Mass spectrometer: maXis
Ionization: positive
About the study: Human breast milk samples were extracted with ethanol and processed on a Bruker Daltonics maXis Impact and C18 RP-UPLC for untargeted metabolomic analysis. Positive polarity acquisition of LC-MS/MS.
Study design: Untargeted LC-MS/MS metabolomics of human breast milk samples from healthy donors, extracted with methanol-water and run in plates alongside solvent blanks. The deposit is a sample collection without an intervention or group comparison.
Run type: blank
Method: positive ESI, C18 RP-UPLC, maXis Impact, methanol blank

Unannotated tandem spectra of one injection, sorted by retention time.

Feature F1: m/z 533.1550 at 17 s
strong (>30%): 191.0385 200.0438 272.0641 281.0688 362.0975
medium (5-30%): 182.0334 263.0591 321.0489 344.0845 353.0912

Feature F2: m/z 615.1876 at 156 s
strong (>30%): 337.1044
medium (5-30%): 301.0711 338.1064
weak (<5%): 204.0418 279.0925 339.1107

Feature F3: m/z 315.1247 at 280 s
strong (>30%): 149.0590
medium (5-30%): 91.0496 105.0373 142.0271 153.0366 161.9590 205.9357 210.9255 224.9380 287.1108

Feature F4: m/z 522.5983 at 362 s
strong (>30%): 522.5960
medium (5-30%): 107.0879 197.8839 202.0409 205.0101 206.0063 250.9743 264.9594 281.1108 292.0051

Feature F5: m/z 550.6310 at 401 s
strong (>30%): 550.6285
medium (5-30%): 260.9550 283.0276 337.0974 344.0304 360.2800 437.2442 453.1048 462.9636 489.1129

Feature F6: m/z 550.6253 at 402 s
strong (>30%): 550.6259
medium (5-30%): 155.1544 166.0492 294.7483 298.3429 308.7921 358.9399 379.9443 427.0014 446.5273

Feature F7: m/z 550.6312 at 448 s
strong (>30%): 550.6257
medium (5-30%): 118.0692 167.0007 202.9637 299.3521 406.2289 409.3321 483.1773 506.3677 547.4864

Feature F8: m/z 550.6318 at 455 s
strong (>30%): 550.6303
medium (5-30%): 95.0894 141.0551 253.2643 298.3482 299.3541 337.1058 350.8362 453.8575 547.4871

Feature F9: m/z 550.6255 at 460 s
strong (>30%): 550.6268
medium (5-30%): 151.9846 161.0417 221.0304 238.0238 244.0614 296.3226 307.1296 315.9452 402.7654

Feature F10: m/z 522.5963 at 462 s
strong (>30%): 522.5982
medium (5-30%): 102.0559 115.9719 163.0046 199.9911 246.9287 247.2361 303.1784 325.1389 420.9320

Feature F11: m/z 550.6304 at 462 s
strong (>30%): 550.6265
medium (5-30%): 137.1113 166.9841 280.9551 298.3509 317.1699 338.2067 389.4520 438.4860 491.1735

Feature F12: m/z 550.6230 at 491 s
strong (>30%): 550.6283
medium (5-30%): 80.9471 195.0185 240.0350 280.0818 287.9957 298.3467 364.3491 422.4619 480.7583

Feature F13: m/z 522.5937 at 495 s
strong (>30%): 522.5934
medium (5-30%): 167.1010 240.9020 307.1000 384.9829 403.8630 413.8496 465.2118 519.2487 520.2684

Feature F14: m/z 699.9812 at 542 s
strong (>30%): 184.0728
medium (5-30%): 699.9772
weak (<5%): 185.0780

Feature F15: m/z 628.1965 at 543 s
strong (>30%): 223.0652 225.0427 285.0102 299.0630 355.0697
medium (5-30%): 224.0632 281.0501 286.0131 356.0716 359.0312

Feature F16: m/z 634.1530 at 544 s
strong (>30%): 223.0627 299.0599 634.1512
medium (5-30%): 224.0641 226.0374 285.0102 287.0112 300.0668 356.0660 357.0631

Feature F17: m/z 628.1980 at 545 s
strong (>30%): 223.0635 225.0449 285.0099 299.0621 355.0707
medium (5-30%): 266.9967 300.0628 356.0734 359.0340 373.0836

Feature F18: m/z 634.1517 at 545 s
strong (>30%): 634.1525
medium (5-30%): 121.1055 225.0595 226.0544 227.0426 228.0388 299.0629 343.0122 358.0708 361.0359

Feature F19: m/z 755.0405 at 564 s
strong (>30%): 184.0728
medium (5-30%): 175.1317 389.2572 447.2927 505.3351 563.3836 679.4609
weak (<5%): 157.1195 621.4383 737.4968

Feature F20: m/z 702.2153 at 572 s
strong (>30%): 184.0741 223.0638 225.0433 299.0625 355.0713 356.0743 359.0289
medium (5-30%): 167.0550 285.0097 429.0898

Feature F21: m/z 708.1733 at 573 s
strong (>30%): 184.0732 708.1685
medium (5-30%): 223.0637 227.0436 301.0586 356.0715 357.0752 358.0733 360.0278 361.0266

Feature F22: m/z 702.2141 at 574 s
strong (>30%): 184.0726 223.0651 299.0626 355.0706 356.0698 359.0279
medium (5-30%): 225.0459 285.0096 341.0202 429.0883

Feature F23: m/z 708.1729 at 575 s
strong (>30%): 184.0735 708.1692
medium (5-30%): 301.0576 355.0718 356.0749 357.0670 358.0671 362.0266 374.0815 432.0869

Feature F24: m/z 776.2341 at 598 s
strong (>30%): 299.0614 355.0710 356.0742 359.0301
medium (5-30%): 223.0638 281.0513 285.0100 357.0698 371.1038 429.0901

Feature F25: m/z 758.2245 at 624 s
strong (>30%): 299.0617 359.0288 429.0947
medium (5-30%): 167.0568 239.1013 281.0505 300.0602 301.0615 415.0296 416.0412

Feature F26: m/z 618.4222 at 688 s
strong (>30%): 247.2035 393.9907 477.9828 540.0028 558.0157
medium (5-30%): 123.9933 164.1017 175.1124 331.9488 476.0033
